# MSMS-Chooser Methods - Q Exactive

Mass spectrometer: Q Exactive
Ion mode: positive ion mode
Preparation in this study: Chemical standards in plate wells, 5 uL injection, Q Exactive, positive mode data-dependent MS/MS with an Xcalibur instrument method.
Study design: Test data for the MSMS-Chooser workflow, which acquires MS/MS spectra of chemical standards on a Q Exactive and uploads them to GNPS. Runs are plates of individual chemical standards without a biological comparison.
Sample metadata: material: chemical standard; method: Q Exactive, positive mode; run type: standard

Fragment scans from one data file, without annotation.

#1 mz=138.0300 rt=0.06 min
(55.935 | 5)
(82.988 | 3)
(97.008 | 3)
(100.025 | 3)
(113.019 | 5)
(113.964 | 5)
(115.015 | 34)
(122.020 | 11)
(124.015 | 100)
(128.951 | 5)
(133.026 | 9)
(136.035 | 10)
(138.031 | 3)

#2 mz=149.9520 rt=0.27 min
(82.947 | 5)
(105.963 | 100)
(122.020 | 7)
(127.035 | 4)
(136.035 | 4)
